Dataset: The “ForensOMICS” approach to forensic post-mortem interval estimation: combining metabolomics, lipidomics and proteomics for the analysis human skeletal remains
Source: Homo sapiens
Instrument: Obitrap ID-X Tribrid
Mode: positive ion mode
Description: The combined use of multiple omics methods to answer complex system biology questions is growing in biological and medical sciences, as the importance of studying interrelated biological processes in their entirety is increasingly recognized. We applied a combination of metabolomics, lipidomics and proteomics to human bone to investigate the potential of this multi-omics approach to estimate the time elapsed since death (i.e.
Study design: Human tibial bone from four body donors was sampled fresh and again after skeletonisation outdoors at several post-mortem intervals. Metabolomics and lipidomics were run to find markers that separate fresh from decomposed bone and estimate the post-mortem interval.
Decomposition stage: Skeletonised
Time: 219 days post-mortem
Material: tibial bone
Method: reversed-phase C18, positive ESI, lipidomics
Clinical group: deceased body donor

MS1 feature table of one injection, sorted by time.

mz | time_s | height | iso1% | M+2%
784.5834 | 405 | 5.3e5 | 52 | -
736.6079 | 405 | 4.8e5 | 44 | -
537.5349 | 405 | 4.7e5 | 35 | -
598.0850 | 405 | 3.7e5 | - | -
506.3921 | 405 | 3.5e5 | - | -
568.4403 | 405 | 3.2e5 | - | -
582.5924 | 405 | 2.3e5 | 48 | -
612.4676 | 405 | 2.1e5 | - | -
665.5818 | 405 | 2.0e5 | - | -
627.7696 | 405 | 1.9e5 | - | -
722.5914 | 405 | 1.8e5 | - | -
610.5761 | 405 | 1.8e5 | - | -
467.3771 | 405 | 1.8e5 | - | -
780.5849 | 405 | 1.7e5 | - | -
638.9719 | 406 | 5.8e5 | - | -
534.4869 | 406 | 2.9e5 | - | -
580.9304 | 406 | 1.7e5 | - | -
556.5291 | 409 | 6.0e5 | 31 | -
640.5868 | 409 | 3.0e5 | 45 | -
416.3650 | 409 | 2.8e5 | - | -
607.3901 | 409 | 2.4e5 | 61 | -
578.7467 | 409 | 2.3e5 | - | -
578.5118 | 409 | 2.3e5 | - | -
835.6182 | 409 | 2.3e5 | - | -
504.7017 | 409 | 2.0e5 | - | -
711.5961 | 409 | 1.8e5 | - | -
701.5741 | 409 | 1.7e5 | - | -
522.4878 | 410 | 2.3e5 | - | -
592.4188 | 411 | 8.1e5 | - | -
902.1259 | 411 | 7.6e5 | - | -
513.8885 | 411 | 6.9e5 | - | -
464.3734 | 411 | 6.7e5 | 48 | -
800.5594 | 411 | 6.2e5 | - | -
539.0491 | 411 | 6.0e5 | - | -
684.5612 | 411 | 5.7e5 | 34 | -
436.3631 | 411 | 5.5e5 | - | -
1125.8258 | 411 | 5.1e5 | - | -
616.9591 | 411 | 5.1e5 | - | -
597.7504 | 411 | 4.8e5 | - | -
572.5241 | 411 | 4.6e5 | - | -
480.3894 | 411 | 4.4e5 | - | -
844.5861 | 411 | 4.3e5 | - | -
651.4551 | 411 | 4.2e5 | - | -
909.6206 | 411 | 4.1e5 | - | -
554.4616 | 411 | 4.0e5 | - | -
584.5606 | 411 | 3.8e5 | - | -
837.0892 | 411 | 3.7e5 | - | -
924.6415 | 411 | 3.6e5 | - | -
1053.7689 | 411 | 3.4e5 | - | -
915.5997 | 411 | 3.4e5 | - | -
612.5035 | 411 | 3.4e5 | - | -
804.6053 | 411 | 3.3e5 | 47 | -
805.5710 | 411 | 3.1e5 | - | -
528.4372 | 411 | 3.1e5 | - | -
946.1520 | 411 | 3.0e5 | 84 | -
607.4570 | 411 | 3.0e5 | - | -
866.5980 | 411 | 2.7e5 | - | -
695.5106 | 411 | 2.7e5 | 69 | -
392.3739 | 411 | 2.5e5 | - | -
704.5425 | 411 | 2.5e5 | - | -
932.1361 | 411 | 2.5e5 | - | -
539.5028 | 411 | 2.4e5 | - | -
554.3919 | 411 | 2.4e5 | - | -
967.6640 | 411 | 2.3e5 | 116 | -
683.4992 | 411 | 2.3e5 | - | -
643.4896 | 411 | 2.3e5 | - | -
540.4990 | 411 | 2.2e5 | - | -
793.5655 | 411 | 2.2e5 | - | -
881.1157 | 411 | 2.2e5 | - | -
730.5329 | 411 | 2.1e5 | - | -
910.1233 | 411 | 2.1e5 | - | -
642.1115 | 411 | 2.0e5 | - | -
801.0611 | 411 | 2.0e5 | - | -
484.4114 | 411 | 2.0e5 | - | -
1170.8556 | 411 | 2.0e5 | - | -
821.6049 | 411 | 2.0e5 | - | -
409.3720 | 411 | 2.0e5 | - | -
575.4122 | 411 | 2.0e5 | - | -
608.0981 | 411 | 1.9e5 | - | -
872.6740 | 411 | 1.9e5 | - | -
738.5041 | 411 | 1.9e5 | - | -
642.5136 | 411 | 1.9e5 | - | -
989.6761 | 411 | 1.7e5 | 108 | -
673.9978 | 411 | 1.7e5 | - | -
450.3788 | 411 | 1.7e5 | - | -
783.5626 | 411 | 1.7e5 | - | -
848.5915 | 411 | 1.6e5 | - | -
526.3944 | 412 | 5.5e5 | - | -
608.6082 | 412 | 5.5e5 | - | -
518.4928 | 412 | 4.6e5 | - | -
575.4564 | 412 | 4.5e5 | 48 | -
483.8781 | 412 | 4.3e5 | - | -
568.7341 | 412 | 4.3e5 | 61 | -
558.4851 | 412 | 3.8e5 | - | -
585.4760 | 412 | 3.5e5 | - | -
678.5054 | 412 | 3.1e5 | - | -
469.8626 | 412 | 2.0e5 | - | -
729.5522 | 412 | 1.9e5 | - | -
646.4998 | 412 | 1.8e5 | - | -
938.6753 | 412 | 1.8e5 | - | -
563.5501 | 413 | 7.7e5 | 41 | -
609.6116 | 414 | 2.1e5 | - | -
627.1014 | 414 | 1.9e5 | - | -
958.7698 | 416 | 1.8e5 | 81 | -
547.4334 | 416 | 6.4e5 | - | -
591.4876 | 416 | 6.1e5 | 45 | -
888.1098 | 416 | 4.9e5 | - | -
651.1207 | 416 | 4.9e5 | - | -
757.0348 | 416 | 4.0e5 | - | -
589.6024 | 416 | 3.8e5 | - | -
652.5697 | 416 | 3.4e5 | - | -
536.4031 | 416 | 3.0e5 | - | -
739.5365 | 416 | 2.5e5 | - | -
648.4956 | 416 | 2.4e5 | - | -
710.5175 | 416 | 2.4e5 | - | -
848.6290 | 416 | 2.0e5 | - | -
849.5970 | 416 | 1.9e5 | - | -
550.4618 | 416 | 1.8e5 | - | -
640.5124 | 416 | 1.8e5 | - | -
651.5664 | 418 | 6.9e5 | - | -
519.3765 | 418 | 5.0e5 | - | -
771.5510 | 418 | 1.9e5 | - | -
575.4123 | 418 | 1.6e5 | - | -
998.2870 | 419 | 6.9e5 | 81 | 72
1026.3183 | 419 | 3.7e5 | 92 | 100
612.5036 | 419 | 2.3e5 | - | -
678.5062 | 420 | 3.7e5 | 38 | -
514.4618 | 420 | 1.9e5 | - | -
834.7026 | 420 | 1.8e5 | - | -
677.5818 | 420 | 1.8e5 | - | -
381.3268 | 422 | 6.1e5 | 40 | -
695.5924 | 422 | 4.4e5 | 55 | -
566.5498 | 422 | 2.7e5 | - | -
779.6495 | 425 | 5.4e5 | 49 | -
634.6239 | 425 | 4.9e5 | 45 | -
692.5123 | 425 | 3.3e5 | 54 | -
824.7068 | 425 | 3.0e5 | 58 | -
682.5759 | 426 | 3.3e5 | - | -
650.5113 | 426 | 2.6e5 | - | -
540.5498 | 426 | 2.1e5 | - | -
590.5114 | 426 | 2.1e5 | - | -
514.3920 | 426 | 1.9e5 | - | -
503.5299 | 426 | 1.6e5 | - | -
705.5243 | 426 | 6.9e5 | 65 | -
806.5888 | 426 | 5.0e5 | 36 | -
548.5032 | 426 | 4.2e5 | 40 | -
568.5290 | 426 | 4.1e5 | 34 | -
588.4971 | 426 | 3.7e5 | - | -
562.5187 | 426 | 2.1e5 | - | -
780.5739 | 426 | 1.8e5 | - | -
512.5034 | 427 | 5.9e5 | 40 | -
621.5421 | 427 | 5.9e5 | 49 | -
566.5138 | 427 | 3.9e5 | 45 | -
644.6181 | 427 | 3.9e5 | 49 | -
676.5614 | 427 | 2.9e5 | - | -
469.4977 | 427 | 2.8e5 | - | -
506.4931 | 427 | 1.9e5 | - | -
619.5080 | 428 | 2.5e5 | - | -
534.4857 | 428 | 1.8e5 | - | -
747.5999 | 428 | 2.5e5 | - | -
818.2779 | 428 | 2.4e5 | 83 | -
613.5430 | 429 | 4.3e5 | - | -
788.5854 | 429 | 3.4e5 | 63 | -
569.0687 | 429 | 2.2e5 | - | -
702.5883 | 429 | 1.8e5 | - | -
707.5291 | 429 | 1.7e5 | - | -
689.5589 | 430 | 3.0e5 | - | -
663.4766 | 430 | 7.2e5 | 55 | -
703.4692 | 430 | 7.2e5 | 48 | -
972.7844 | 430 | 4.9e5 | 62 | -
870.6049 | 430 | 4.4e5 | 62 | -
369.3520 | 430 | 4.3e5 | 34 | -
698.5135 | 430 | 2.6e5 | 45 | -
853.5786 | 430 | 2.3e5 | - | -
642.1109 | 430 | 1.9e5 | - | -
569.4533 | 431 | 3.3e5 | - | -
866.5973 | 431 | 3.0e5 | - | -
614.5467 | 431 | 2.9e5 | - | -
936.6613 | 431 | 2.8e5 | - | -
564.5340 | 431 | 2.4e5 | - | -
578.5112 | 431 | 2.2e5 | - | -
528.4771 | 431 | 2.0e5 | - | -
788.6735 | 431 | 1.9e5 | - | -
664.6033 | 431 | 1.8e5 | - | -
639.5664 | 432 | 1.7e5 | - | -
378.3209 | 432 | 1.7e5 | - | -
510.4359 | 433 | 6.2e5 | - | -
717.5213 | 433 | 4.9e5 | - | -
902.6264 | 433 | 3.1e5 | - | -
423.3875 | 433 | 2.8e5 | - | -
598.4880 | 433 | 2.5e5 | - | -
695.5099 | 433 | 2.1e5 | - | -
989.6757 | 433 | 1.9e5 | - | -
627.4357 | 433 | 1.8e5 | - | -
656.4532 | 433 | 1.8e5 | - | -
1096.7902 | 434 | 7.2e5 | 53 | -
836.5871 | 434 | 7.1e5 | - | -
1052.7643 | 434 | 7.1e5 | - | -
645.4970 | 434 | 6.4e5 | 25 | -
1008.7385 | 434 | 6.3e5 | 58 | -
1140.8164 | 434 | 6.3e5 | 74 | -
660.6394 | 434 | 6.0e5 | 44 | -
861.6683 | 434 | 5.4e5 | 35 | -
744.5861 | 434 | 5.0e5 | 37 | -
880.6129 | 434 | 4.7e5 | - | -
844.5853 | 434 | 4.1e5 | - | -
817.6423 | 434 | 4.0e5 | - | -
760.5403 | 434 | 4.0e5 | - | -
643.5282 | 434 | 3.7e5 | 61 | -
1184.8431 | 434 | 3.5e5 | - | -
835.6191 | 434 | 3.4e5 | - | -
864.6232 | 434 | 3.4e5 | - | -
671.4617 | 434 | 3.3e5 | - | -
965.7152 | 434 | 3.2e5 | - | -
392.3375 | 434 | 2.9e5 | - | -
921.6886 | 434 | 2.8e5 | - | -
700.5557 | 434 | 2.8e5 | - | -
569.0685 | 434 | 2.7e5 | - | -
932.1358 | 434 | 2.5e5 | - | -
619.4385 | 434 | 2.5e5 | - | -
908.6491 | 434 | 2.5e5 | - | -
779.0476 | 434 | 2.4e5 | - | -
806.6706 | 434 | 2.3e5 | - | -
848.6291 | 434 | 2.3e5 | - | -
642.5133 | 434 | 2.3e5 | - | -
661.4864 | 434 | 2.2e5 | - | -
508.4566 | 434 | 2.2e5 | - | -
575.4126 | 434 | 2.1e5 | - | -
805.5711 | 434 | 2.1e5 | - | -
686.5390 | 434 | 2.0e5 | - | -
613.0943 | 434 | 2.0e5 | - | -
1055.6730 | 434 | 1.9e5 | - | -
688.5864 | 434 | 1.9e5 | - | -
685.5645 | 434 | 1.9e5 | - | -
561.3960 | 434 | 1.9e5 | - | -
718.0239 | 434 | 1.8e5 | - | -
554.0588 | 434 | 4.1e5 | - | -
539.7179 | 434 | 2.1e5 | - | -
906.6974 | 434 | 1.7e5 | - | -
1037.7730 | 435 | 6.3e5 | 42 | -
687.5429 | 435 | 4.9e5 | 24 | -
726.6137 | 435 | 4.3e5 | - | -
607.7629 | 435 | 3.9e5 | - | -
1185.8452 | 435 | 2.9e5 | - | -
910.1225 | 435 | 2.7e5 | - | -
578.7463 | 435 | 2.3e5 | - | -
572.9328 | 435 | 2.2e5 | - | -
748.5690 | 435 | 2.2e5 | - | -
602.9432 | 435 | 2.2e5 | - | -
592.5268 | 435 | 2.0e5 | - | -
990.1776 | 435 | 1.9e5 | - | -
709.4447 | 435 | 1.7e5 | - | -
570.5446 | 436 | 5.3e5 | 48 | -
461.3635 | 436 | 2.1e5 | - | -
1136.8728 | 436 | 2.0e5 | 86 | -
835.7060 | 437 | 2.1e5 | - | -
534.7201 | 437 | 1.7e5 | - | -
719.6044 | 437 | 2.4e5 | - | -
608.0975 | 437 | 2.2e5 | - | -
853.5777 | 438 | 4.1e5 | 49 | -
494.5293 | 438 | 3.2e5 | - | -
778.5815 | 438 | 2.0e5 | - | -
924.6569 | 439 | 4.7e5 | 45 | -
576.4955 | 439 | 4.0e5 | 35 | -
834.7029 | 439 | 2.8e5 | - | -
875.5595 | 439 | 2.6e5 | 51 | -
443.3355 | 439 | 2.3e5 | - | -
600.5186 | 439 | 2.3e5 | - | -
626.4752 | 439 | 2.2e5 | - | -
634.5559 | 439 | 2.1e5 | - | -
484.3806 | 439 | 2.1e5 | - | -
732.5859 | 439 | 1.7e5 | - | -
756.5970 | 440 | 5.8e5 | 60 | -
512.5031 | 440 | 2.8e5 | - | -
593.5501 | 440 | 2.5e5 | 43 | -
510.0329 | 440 | 2.5e5 | - | -
680.8056 | 440 | 2.3e5 | - | -
391.3420 | 440 | 2.3e5 | - | -
693.5243 | 440 | 1.8e5 | - | -
604.4927 | 440 | 2.8e5 | - | -
677.5586 | 440 | 2.4e5 | - | -
563.4301 | 440 | 2.3e5 | - | -
384.2960 | 440 | 1.7e5 | - | -
750.6230 | 441 | 5.9e5 | 63 | -
654.5293 | 441 | 4.7e5 | 35 | -
692.5211 | 441 | 4.0e5 | - | -
612.7599 | 441 | 2.6e5 | - | -
522.5967 | 442 | 7.3e5 | 30 | -
612.5186 | 442 | 5.5e5 | 43 | -
564.4769 | 442 | 2.8e5 | - | -
1053.7675 | 442 | 2.8e5 | - | -
735.0219 | 442 | 2.5e5 | - | -
808.6856 | 442 | 2.5e5 | - | -
647.4591 | 442 | 2.1e5 | - | -
759.6330 | 442 | 2.0e5 | - | -
511.4015 | 442 | 1.9e5 | - | -
1170.8540 | 442 | 1.7e5 | - | -
518.4928 | 442 | 6.1e5 | 37 | -
815.6619 | 442 | 4.3e5 | - | -
558.4852 | 442 | 1.7e5 | - | -
695.4804 | 442 | 1.6e5 | - | -
734.4887 | 443 | 2.6e5 | - | -
575.4120 | 444 | 2.1e5 | - | -
761.5454 | 445 | 2.5e5 | 50 | -
538.5187 | 445 | 7.6e5 | 32 | -
724.6075 | 445 | 4.6e5 | - | -
534.3867 | 445 | 4.0e5 | - | -
519.7110 | 445 | 4.0e5 | - | -
782.5657 | 445 | 3.3e5 | 58 | -
774.2519 | 445 | 3.0e5 | - | -
497.3878 | 445 | 3.0e5 | - | -
396.4201 | 445 | 2.6e5 | - | -
968.1643 | 445 | 2.6e5 | - | -
753.5875 | 445 | 2.6e5 | 59 | -
441.2975 | 445 | 2.5e5 | - | -
548.5201 | 445 | 2.4e5 | - | -
514.3754 | 445 | 2.3e5 | - | -
592.5267 | 445 | 2.0e5 | - | -
570.5447 | 446 | 6.7e5 | - | -
808.5814 | 446 | 3.0e5 | - | -
392.3737 | 446 | 2.7e5 | - | -
665.7960 | 446 | 2.5e5 | - | -
946.6528 | 446 | 1.9e5 | - | -
608.0972 | 446 | 1.8e5 | - | -
798.5995 | 446 | 1.6e5 | - | -
577.4141 | 446 | 1.6e5 | - | -
1092.8475 | 446 | 2.0e5 | 82 | -
526.5183 | 446 | 1.7e5 | - | -
731.5407 | 447 | 3.2e5 | - | -
701.5585 | 447 | 2.9e5 | - | -
794.5556 | 447 | 2.1e5 | - | -
994.7499 | 447 | 2.0e5 | - | -
752.5158 | 447 | 1.8e5 | - | -
477.4777 | 447 | 5.5e5 | 39 | -
777.5792 | 447 | 3.2e5 | - | -
924.6520 | 447 | 3.0e5 | - | -
582.5603 | 447 | 2.7e5 | 48 | -
571.5481 | 447 | 2.0e5 | - | -
801.0608 | 447 | 1.9e5 | - | -
739.5361 | 447 | 1.7e5 | - | -
539.7179 | 447 | 1.7e5 | - | -
848.7180 | 448 | 6.9e5 | 55 | -
730.5361 | 448 | 6.8e5 | - | -
519.3767 | 448 | 5.2e5 | - | -
423.4674 | 448 | 4.8e5 | 32 | -
651.4547 | 448 | 3.2e5 | 85 | -
598.4519 | 448 | 2.8e5 | - | -
627.4359 | 448 | 2.7e5 | - | -
642.1113 | 448 | 2.4e5 | - | -
909.6199 | 448 | 2.1e5 | - | -
820.6876 | 449 | 4.8e5 | 37 | -
554.4619 | 449 | 4.4e5 | - | -
887.6079 | 449 | 3.5e5 | 89 | -
612.4263 | 449 | 3.0e5 | - | -
467.4135 | 449 | 2.8e5 | - | -
524.4153 | 449 | 2.5e5 | - | -
504.3672 | 449 | 2.3e5 | - | -
803.6613 | 449 | 2.0e5 | - | -
793.5640 | 449 | 2.0e5 | - | -
448.8391 | 449 | 1.9e5 | - | -
622.7735 | 449 | 1.8e5 | - | -
431.3857 | 449 | 1.8e5 | - | -
602.9427 | 449 | 1.7e5 | - | -
677.5183 | 449 | 1.7e5 | - | -
740.0371 | 449 | 1.7e5 | - | -
932.1360 | 450 | 1.8e5 | - | -
880.6132 | 451 | 4.9e5 | - | -
822.7017 | 451 | 4.8e5 | 46 | -
794.6720 | 451 | 3.0e5 | - | -
727.5257 | 451 | 1.9e5 | - | -
749.5385 | 451 | 1.9e5 | - | -
492.8652 | 451 | 1.8e5 | - | -
931.6336 | 451 | 1.8e5 | - | -
777.6448 | 451 | 1.7e5 | - | -
485.3556 | 451 | 1.7e5 | - | -
525.0427 | 452 | 1.7e5 | - | -
757.6204 | 453 | 5.2e5 | 49 | -
676.5151 | 453 | 3.0e5 | - | -
673.9982 | 453 | 1.9e5 | - | -
608.5243 | 453 | 8.1e5 | 37 | -
563.4664 | 453 | 4.3e5 | 44 | -
688.5867 | 453 | 1.8e5 | - | -
678.5426 | 454 | 2.6e5 | - | -
643.5279 | 454 | 2.6e5 | 45 | -
651.4832 | 454 | 1.7e5 | - | -
461.4829 | 455 | 6.6e5 | 37 | -
531.3860 | 455 | 2.5e5 | - | -
585.4046 | 455 | 1.9e5 | - | -
470.8520 | 455 | 1.9e5 | - | -
498.3998 | 455 | 1.7e5 | - | -
583.7434 | 455 | 2.0e5 | - | -
695.4811 | 455 | 1.8e5 | - | -
665.5823 | 456 | 4.1e5 | - | -
924.6399 | 456 | 2.7e5 | - | -
1048.8211 | 456 | 2.5e5 | 51 | -
888.6107 | 456 | 2.1e5 | - | -
772.5823 | 456 | 1.8e5 | - | -
541.5300 | 456 | 1.8e5 | - | -
692.5216 | 457 | 5.8e5 | - | -
909.6200 | 457 | 2.1e5 | - | -
